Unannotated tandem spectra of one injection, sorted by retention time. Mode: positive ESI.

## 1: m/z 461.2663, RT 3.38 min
133.0856 (999)
177.1113 (664)
89.0592 (488)
188.1044 (260)
461.2633 (254)
166.0899 (211)
283.1737 (162)
232.1294 (153)
134.0904 (148)
327.2030 (123)
221.1402 (98)
305.1673 (80)
144.0734 (69)
349.1848 (68)
90.0618 (67)
131.0715 (64)
210.1180 (55)
446.8512 (54)
135.0932 (53)
243.1150 (50)
239.1511 (49)
178.1124 (48)

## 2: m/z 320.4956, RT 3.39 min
233.0717 (999)
252.0840 (517)
242.9478 (479)
241.9364 (469)
272.8910 (465)
301.0732 (462)
205.9233 (452)
133.0479 (448)
237.0603 (424)
221.1549 (414)
276.9393 (393)
232.9290 (390)
302.9304 (390)
218.0994 (387)
273.9094 (380)
284.1353 (370)
193.0645 (359)
303.1807 (359)
291.0578 (353)
267.8607 (345)
299.9015 (345)
299.0772 (322)

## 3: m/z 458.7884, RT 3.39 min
133.0857 (999)
89.0610 (585)
177.1127 (348)
221.1392 (254)
188.1020 (186)
239.1557 (159)
175.0980 (142)
223.1525 (116)
352.3612 (116)
341.1541 (109)
210.1121 (105)
440.4851 (103)
345.8214 (102)
217.1014 (99)
285.3582 (93)
166.0982 (91)
262.0699 (87)
369.8673 (85)
354.8546 (84)
441.9376 (83)
232.1275 (82)
306.3399 (80)

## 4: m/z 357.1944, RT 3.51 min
177.1111 (999)
271.9188 (990)
283.1746 (878)
133.0861 (779)
164.1052 (551)
175.0869 (509)
286.8877 (509)
102.0667 (495)
284.8886 (495)
295.8852 (490)
221.1399 (476)
283.3468 (476)
89.1079 (471)
263.9232 (467)
303.0098 (467)
233.9010 (462)
83.0239 (420)
178.1206 (420)
199.0245 (415)
355.2899 (415)
277.0857 (401)
293.8723 (401)

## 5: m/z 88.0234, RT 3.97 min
88.0222 (999)
79.0178 (578)

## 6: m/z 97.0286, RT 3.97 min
97.0071 (999)
97.0650 (182)

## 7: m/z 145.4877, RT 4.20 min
142.9870 (999)
133.9796 (847)
124.9725 (786)
128.9567 (384)
116.9689 (368)
143.9830 (358)
126.9832 (317)
110.9571 (292)
128.0160 (282)
97.9947 (276)
106.9614 (200)
135.9472 (184)
130.0082 (57)
104.9755 (41)

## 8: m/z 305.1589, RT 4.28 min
305.1576 (999)
204.8786 (116)
195.1233 (93)
241.9103 (89)
229.2302 (88)
255.8894 (80)
204.9052 (71)
276.9255 (66)
249.0973 (64)
224.7615 (60)
303.1701 (60)
287.1354 (51)
263.1614 (44)
114.0496 (18)
270.8781 (11)

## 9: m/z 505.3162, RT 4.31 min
89.0594 (999)
133.0858 (799)
103.0720 (717)
207.1371 (613)
283.1780 (544)
503.2947 (489)
394.4517 (441)
498.9924 (400)
377.9784 (389)
229.1563 (386)
305.1972 (386)
253.1631 (369)
426.8672 (369)
321.8664 (362)
479.9151 (362)
235.1530 (351)
503.2172 (348)
136.0803 (331)
299.0145 (331)
395.2060 (317)
482.9163 (313)
493.7553 (313)

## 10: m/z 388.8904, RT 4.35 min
370.8860 (999)
334.8745 (726)
315.8424 (710)
388.8916 (671)
354.8876 (539)
370.6929 (535)
256.8845 (531)
274.8882 (488)
336.8549 (464)
316.8765 (445)
368.8823 (441)
372.8911 (441)
316.8498 (437)
376.8857 (421)
335.8627 (410)
377.8838 (406)
351.8890 (386)
381.8645 (379)
103.0756 (367)
261.8767 (367)
192.0932 (359)
284.1375 (343)

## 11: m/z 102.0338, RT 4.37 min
84.9599 (999)
97.0263 (208)

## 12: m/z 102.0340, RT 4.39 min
84.9603 (999)
97.0281 (539)
88.0235 (164)
79.0167 (105)
84.9939 (88)
92.9688 (57)

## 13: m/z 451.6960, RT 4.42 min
440.1892 (999)
440.6907 (463)
431.1826 (150)
441.1882 (149)
367.0157 (100)
431.6870 (100)
349.0056 (86)
233.0007 (67)
409.0321 (62)
427.0312 (59)
189.1632 (50)
305.0249 (50)
146.9972 (49)
311.0334 (47)
186.9866 (46)
214.9883 (44)
352.1877 (42)
449.2936 (42)

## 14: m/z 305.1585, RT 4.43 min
305.1556 (999)
131.0034 (97)
205.9487 (96)
215.8875 (91)
258.9101 (89)
263.9217 (88)
289.1661 (88)
229.1917 (75)
223.8606 (64)
103.0750 (61)
253.8820 (58)
275.0810 (58)
259.0352 (31)
237.9045 (16)
261.1414 (15)
268.9145 (14)

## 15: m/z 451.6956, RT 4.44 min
440.1862 (999)
440.6919 (472)
431.1828 (316)
367.0150 (220)
449.2595 (202)
441.6949 (162)
441.1905 (137)
431.6812 (137)
435.3363 (115)
424.8629 (98)
177.1139 (95)
233.0059 (93)
349.0135 (91)
269.0199 (89)
214.9818 (88)
409.0229 (86)
311.0357 (84)
187.1527 (80)
432.8727 (78)
199.1464 (75)
369.2432 (74)
448.7844 (72)

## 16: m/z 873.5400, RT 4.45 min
873.5362 (999)
872.0178 (156)
690.3136 (92)
818.6948 (88)
611.6906 (84)
614.3979 (81)
634.7552 (80)
235.0946 (78)
585.2571 (76)
649.7297 (76)
691.4014 (76)
778.2648 (75)
641.5165 (74)
551.7980 (71)
225.0795 (69)
164.0504 (66)
753.6763 (62)
203.0647 (61)
366.9901 (61)
531.1779 (59)
870.7749 (59)
746.6685 (58)

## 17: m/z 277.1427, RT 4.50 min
194.9085 (999)
266.9520 (793)
201.0400 (720)
192.9026 (715)
248.9411 (648)
267.9141 (642)
268.9540 (614)
237.8962 (603)
251.9155 (581)
201.0872 (558)
219.0680 (558)
235.9445 (475)
266.0861 (419)
213.9299 (397)
194.0976 (391)
152.0527 (374)
194.8790 (363)
257.9701 (340)
234.9426 (324)
195.9104 (318)
173.0535 (296)
216.9496 (290)

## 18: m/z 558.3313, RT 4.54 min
558.3290 (999)
147.1006 (142)
555.8358 (131)
556.3194 (82)
495.0844 (79)
423.9144 (78)
103.0724 (72)
133.0851 (72)
337.8559 (68)
509.2985 (66)
535.9234 (66)
107.0772 (64)
483.8106 (64)
453.7874 (61)
135.1124 (59)
446.7582 (59)
292.8965 (58)
459.8622 (58)
233.0762 (56)
524.4815 (56)
507.2671 (55)
276.1160 (55)

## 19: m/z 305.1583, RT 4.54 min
305.1584 (999)
267.2527 (163)
222.9407 (119)
265.2366 (115)
236.9102 (114)
84.0440 (105)
286.9284 (104)
268.2551 (101)
175.1240 (90)
95.0826 (89)
292.8973 (87)
282.8848 (51)
284.9440 (40)
266.2574 (29)
284.1333 (23)
250.0123 (22)

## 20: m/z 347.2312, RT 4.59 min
287.2012 (999)
288.2049 (308)
226.2183 (203)
347.2303 (195)
345.2773 (128)
113.0646 (83)
202.1118 (83)
233.9014 (80)
336.8709 (78)
328.8938 (77)
311.8293 (75)
308.8982 (75)
307.1410 (69)
329.8963 (69)
125.0962 (68)
306.8982 (68)
219.1138 (67)
326.9196 (67)
300.0006 (57)
345.7054 (57)
316.9044 (55)
148.9377 (54)

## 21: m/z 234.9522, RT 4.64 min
234.9510 (999)
219.0518 (235)
197.9208 (188)
198.0630 (169)
207.0503 (159)
207.0694 (152)
205.9161 (120)
127.0055 (105)

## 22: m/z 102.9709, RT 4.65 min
84.9609 (999)
102.9690 (770)
97.0295 (166)
88.0214 (135)
91.0269 (118)

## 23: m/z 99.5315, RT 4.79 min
88.0238 (999)
97.0290 (724)
79.0182 (645)

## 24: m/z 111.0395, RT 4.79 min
79.0210 (999)
88.0236 (917)
97.0340 (644)
100.0331 (605)
91.0236 (343)
91.9601 (308)

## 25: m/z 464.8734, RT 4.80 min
446.8551 (999)
464.8779 (630)
314.8421 (514)
353.8670 (419)
392.8354 (406)
419.1963 (366)
428.8483 (361)
416.8460 (314)
410.8350 (311)
272.1658 (300)
372.8128 (298)
404.1197 (290)
296.8429 (287)
331.3978 (285)
350.8700 (274)
87.0431 (271)
388.8912 (269)
370.8879 (264)
446.3286 (264)
290.9982 (261)
284.0464 (258)
227.0578 (256)

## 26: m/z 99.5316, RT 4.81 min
97.0295 (999)
88.0229 (964)
79.0178 (832)
87.0050 (322)
97.0477 (221)

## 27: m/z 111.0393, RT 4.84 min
87.0010 (999)
97.0289 (966)
88.0217 (812)
100.8989 (447)
101.9469 (106)

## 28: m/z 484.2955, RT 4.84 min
484.2916 (999)
368.8850 (112)
481.2844 (110)
301.9102 (61)
147.1032 (60)
481.8079 (57)
464.8870 (48)
428.8520 (46)
446.8649 (46)
272.9193 (45)
103.0762 (44)
391.2289 (43)
374.8220 (42)
344.0534 (41)
388.3491 (41)
336.8427 (41)
375.8498 (41)
280.8760 (41)
352.8699 (40)
436.3293 (40)
443.3147 (40)
253.1466 (40)

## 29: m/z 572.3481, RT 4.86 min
572.3451 (999)
103.0767 (98)
569.3399 (63)
570.3639 (47)
131.1062 (45)
569.8652 (43)
147.1036 (41)
161.1179 (30)
458.8228 (26)
524.7900 (26)
162.1202 (25)
535.7621 (22)
133.0854 (21)
447.2678 (20)
242.1611 (19)
549.0717 (19)
145.1208 (19)
521.3010 (19)
403.2351 (16)
523.3214 (15)
89.0688 (15)
253.1499 (15)

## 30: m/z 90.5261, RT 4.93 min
88.0227 (999)
79.0172 (461)
89.0229 (198)
81.0159 (191)

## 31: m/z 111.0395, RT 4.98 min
88.0277 (999)
79.0174 (983)
97.0268 (959)
100.0344 (896)
91.0238 (793)
99.0133 (777)
94.9901 (531)
109.0360 (166)

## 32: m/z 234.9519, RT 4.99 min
234.9521 (999)
216.9364 (408)
198.9297 (380)
202.9496 (216)
209.9406 (204)
203.9465 (166)
213.9227 (152)
199.9312 (124)

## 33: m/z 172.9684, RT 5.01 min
133.9300 (999)
156.9672 (656)

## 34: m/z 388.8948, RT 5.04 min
370.8809 (999)
316.8461 (474)
368.8780 (474)
314.8535 (444)
352.8707 (398)
388.8924 (354)
354.8889 (322)
272.8924 (320)
332.8691 (320)
328.9184 (312)
371.8845 (310)
350.8624 (289)
380.9002 (245)
372.9058 (239)
315.8362 (231)
275.8517 (217)
298.8386 (217)
273.8452 (211)
191.1210 (205)
292.9656 (203)
231.1363 (199)
321.2638 (195)

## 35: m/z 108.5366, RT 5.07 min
90.9472 (999)
77.9975 (782)
87.0020 (287)

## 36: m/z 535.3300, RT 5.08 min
535.3264 (999)
532.3123 (81)
103.0751 (54)
533.3288 (52)
147.1028 (41)
117.0905 (34)
175.0797 (30)
262.9148 (24)
460.1007 (24)
489.2983 (23)
532.8374 (23)
133.0867 (22)
515.6129 (20)
417.2461 (18)
297.1653 (17)
409.3733 (17)
449.2754 (17)
250.9482 (16)
359.8601 (16)
477.2674 (16)
327.8189 (16)
400.3509 (15)

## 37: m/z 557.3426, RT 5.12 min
557.3383 (999)
554.8278 (88)
554.3368 (86)
89.0587 (71)
555.3566 (52)
491.2822 (47)
117.0921 (46)
103.0750 (44)
486.9958 (43)
131.1095 (43)
549.3359 (40)
191.1328 (39)
393.2672 (35)
270.8589 (34)
475.4991 (33)
522.2939 (33)
177.1127 (32)
189.0427 (31)
317.1948 (29)
163.1121 (28)
491.7908 (28)
437.1552 (27)

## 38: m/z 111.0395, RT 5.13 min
79.0188 (999)
88.0195 (675)
96.0095 (539)
100.0144 (460)
99.0135 (369)
91.0238 (271)

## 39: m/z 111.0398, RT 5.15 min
88.0241 (999)
79.0171 (653)
99.0245 (307)
89.0257 (291)
97.0279 (279)
90.0085 (225)
111.0367 (225)
91.0233 (207)
74.9757 (127)

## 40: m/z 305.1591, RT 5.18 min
305.1605 (999)
75.0464 (131)
95.0861 (101)
290.9337 (99)
137.0742 (80)
237.0256 (70)
222.9175 (67)
286.9504 (67)
287.1515 (56)
279.1305 (53)
289.1411 (11)

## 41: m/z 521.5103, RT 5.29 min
507.5050 (999)
498.4931 (627)
507.9991 (293)
508.4894 (240)
103.0767 (227)
500.5032 (195)
89.0631 (171)
516.5037 (153)
519.3375 (150)
133.0838 (149)
414.7126 (145)
451.4885 (145)
247.9281 (142)
117.0908 (138)
518.3169 (136)
395.4860 (134)
310.9214 (132)
511.0148 (127)
350.8936 (122)
415.8356 (119)
321.0583 (115)
161.1189 (114)

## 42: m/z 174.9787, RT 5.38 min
174.9776 (999)
156.9684 (404)
135.9597 (209)
157.9770 (164)
164.9756 (127)
138.9508 (101)
111.9663 (67)
169.0266 (28)

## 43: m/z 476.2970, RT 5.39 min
476.2924 (999)
187.1172 (164)
370.8778 (140)
473.3001 (133)
109.0762 (120)
474.2846 (108)
103.0751 (106)
313.8851 (105)
147.1033 (102)
473.7711 (102)
362.2253 (100)
316.8495 (97)
449.8340 (93)
325.2103 (92)
117.0924 (87)
323.2065 (86)
472.5154 (86)
221.0973 (86)
451.3291 (86)
305.1274 (83)
292.9038 (81)
333.8314 (81)

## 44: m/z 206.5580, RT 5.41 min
105.0341 (999)
175.9579 (659)
152.9583 (631)
123.0541 (450)
167.0697 (368)
195.0485 (362)
170.9504 (357)
188.9749 (285)

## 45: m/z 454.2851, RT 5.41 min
454.2805 (999)
133.0849 (274)
234.1157 (224)
103.0802 (202)
169.9846 (200)
427.3328 (198)
89.0598 (196)
131.0708 (186)
311.8617 (177)
117.0925 (172)
420.8354 (169)
452.1865 (169)
242.9028 (167)
209.1279 (160)
433.8297 (160)
147.1373 (157)
336.8733 (153)
273.8240 (150)
205.1401 (143)
255.1530 (141)
161.1161 (138)
267.1806 (138)

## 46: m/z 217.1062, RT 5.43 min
217.1037 (999)
148.9421 (107)
190.1321 (98)
214.1474 (94)
175.0191 (91)
172.0906 (84)
105.0329 (78)
153.9679 (78)
186.0847 (71)
134.0719 (70)
151.9400 (70)
195.0360 (67)
158.8170 (49)

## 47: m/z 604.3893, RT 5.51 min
117.0905 (999)
103.0774 (712)
602.3416 (704)
161.1116 (454)
602.3746 (417)
125.0577 (357)
435.2806 (337)
145.1235 (308)
158.0928 (303)
311.2058 (303)
465.7560 (303)
485.2735 (300)
153.0201 (290)
367.2440 (290)
347.1971 (287)
363.2372 (287)
191.1316 (284)
309.1780 (284)
103.1094 (282)
172.1115 (279)
248.9344 (279)
313.2087 (269)

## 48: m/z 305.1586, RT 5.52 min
305.1589 (999)
219.1221 (139)
270.3112 (137)
257.9015 (119)
303.3073 (92)
247.0461 (89)
213.8829 (81)
272.9313 (77)
259.1249 (64)
243.2417 (60)
297.9256 (60)
250.9816 (43)
270.0114 (40)
113.9010 (22)
116.9407 (21)

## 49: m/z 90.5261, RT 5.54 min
79.0185 (999)
88.0255 (866)
90.5259 (297)
83.5493 (85)

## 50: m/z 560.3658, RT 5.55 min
147.1033 (999)
103.0743 (847)
526.7883 (655)
105.0952 (629)
558.8226 (544)
182.1223 (485)
516.4396 (485)
421.2321 (473)
540.3312 (451)
133.0826 (436)
546.1806 (429)
218.1045 (425)
551.3030 (381)
215.0787 (377)
455.7684 (377)
191.1268 (374)
405.1897 (370)
210.1060 (366)
537.4594 (366)
87.0785 (359)
363.2745 (344)
489.3123 (344)

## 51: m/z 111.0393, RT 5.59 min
88.0235 (999)
97.0279 (751)
79.0182 (631)
87.0046 (390)
96.0068 (286)
90.0103 (184)
99.0159 (146)
102.8871 (142)
106.0480 (106)
88.1229 (89)
79.0488 (69)
99.9247 (53)
90.8668 (47)
90.8838 (44)

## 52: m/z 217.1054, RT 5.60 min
217.1048 (999)
186.0281 (186)
180.9479 (97)
199.9936 (87)
198.9685 (81)
207.0131 (68)

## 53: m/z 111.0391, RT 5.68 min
88.0234 (999)
79.0178 (977)
99.0139 (253)
87.0052 (248)
88.0528 (62)
97.0256 (52)

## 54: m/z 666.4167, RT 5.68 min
666.4152 (999)
103.0763 (49)
663.9442 (46)
479.4201 (44)
376.8208 (42)
390.2362 (40)
520.7821 (39)
161.1191 (38)
503.9509 (37)
117.0919 (35)
437.7209 (35)
155.1009 (34)
621.1940 (34)
401.9298 (34)
177.1149 (33)
631.3989 (33)
579.3412 (33)
541.5681 (33)
169.1149 (32)
349.1525 (31)
554.7162 (31)
605.3258 (31)

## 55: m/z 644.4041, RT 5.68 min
644.4026 (999)
641.9144 (137)
490.7827 (52)
586.3377 (52)
353.8741 (49)
386.1915 (49)
293.8971 (48)
193.1514 (47)
133.0896 (47)
522.3400 (46)
403.3160 (45)
485.2641 (44)
595.7582 (44)
489.7717 (44)
642.4294 (44)
569.2825 (43)
220.1635 (42)
469.7827 (42)
95.0496 (41)
381.2748 (41)
408.7735 (41)
399.2704 (40)

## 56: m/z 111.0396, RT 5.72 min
88.0238 (999)
97.0279 (889)
100.0337 (806)
102.0212 (626)
91.0310 (543)
111.0409 (394)
74.9728 (381)
90.9498 (149)

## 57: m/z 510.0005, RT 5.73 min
507.4947 (999)
498.4992 (560)
507.9970 (290)
408.3362 (146)
451.5003 (142)
508.2919 (132)
422.6709 (124)
424.4703 (124)
438.3716 (117)
137.1395 (113)
312.9542 (110)
329.8894 (107)
321.9262 (105)
466.3784 (105)
507.5817 (103)
459.8331 (102)
448.8234 (95)
374.7369 (91)
353.1947 (89)
500.9576 (88)
501.9871 (87)
439.3563 (85)

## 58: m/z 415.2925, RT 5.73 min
355.2627 (999)
133.0814 (355)
146.0699 (297)
369.8676 (289)
371.8408 (289)
408.8567 (256)
395.8329 (246)
123.1138 (240)
392.0250 (240)
279.2401 (238)
394.8395 (232)
376.3621 (230)
172.0183 (227)
345.8383 (227)
267.0583 (224)
356.2697 (214)
184.0775 (211)
326.8453 (211)
327.8782 (211)
386.8811 (200)
366.8573 (192)
319.2206 (187)

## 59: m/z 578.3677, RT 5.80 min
578.3643 (999)
576.3566 (113)
575.8710 (111)
514.1137 (93)
548.3063 (79)
352.3208 (79)
147.1096 (76)
307.1570 (74)
442.8271 (73)
524.1113 (71)
377.2123 (68)
428.8335 (67)
133.0939 (66)
373.2198 (63)
441.4856 (61)
201.1474 (60)
407.2040 (60)
487.4883 (60)
241.9430 (60)
559.3232 (58)
575.3655 (58)
177.1156 (56)

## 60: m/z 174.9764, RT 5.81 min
174.9742 (999)
156.9647 (240)
157.1185 (182)
81.8672 (32)

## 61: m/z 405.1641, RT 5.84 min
405.1649 (999)
387.1487 (273)
351.1381 (165)
396.8586 (142)
403.2263 (137)
132.9926 (136)
111.1185 (134)
371.1340 (132)
389.1831 (132)
306.1679 (127)
367.0011 (127)
367.1423 (126)
224.1427 (121)
274.1472 (120)
369.1375 (116)
353.2293 (114)
204.1158 (108)
332.8970 (104)
303.1391 (101)
367.3734 (101)
214.9225 (97)
311.8268 (95)

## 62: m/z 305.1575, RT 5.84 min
305.1563 (999)
206.8803 (167)
224.9027 (163)
244.8991 (160)
276.9352 (157)
185.0466 (121)
242.9022 (121)
188.9138 (112)
240.9290 (91)
286.1025 (90)
273.1076 (87)
280.9376 (83)
225.8754 (35)
155.1556 (22)
260.2090 (18)

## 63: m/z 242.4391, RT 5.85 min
185.8998 (999)
187.9039 (637)
239.9309 (574)
238.9117 (516)
221.9257 (437)
204.9178 (433)
211.9592 (412)
212.9135 (404)
205.9177 (387)
224.9541 (291)
188.9700 (271)
176.1032 (266)
134.9352 (254)

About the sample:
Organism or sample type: Homo sapiens
Instrument: maXis
Study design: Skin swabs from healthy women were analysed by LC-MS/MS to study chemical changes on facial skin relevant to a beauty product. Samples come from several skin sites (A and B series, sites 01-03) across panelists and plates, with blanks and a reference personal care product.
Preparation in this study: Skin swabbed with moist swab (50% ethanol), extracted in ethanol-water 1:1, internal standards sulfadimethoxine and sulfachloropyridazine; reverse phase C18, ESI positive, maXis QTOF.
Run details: clinical group: healthy; method: C18 reverse phase, ESI positive, maXis; extract: ethanol-water 1:1; material: facial skin swab
Title: Shiseido skin samples
Repository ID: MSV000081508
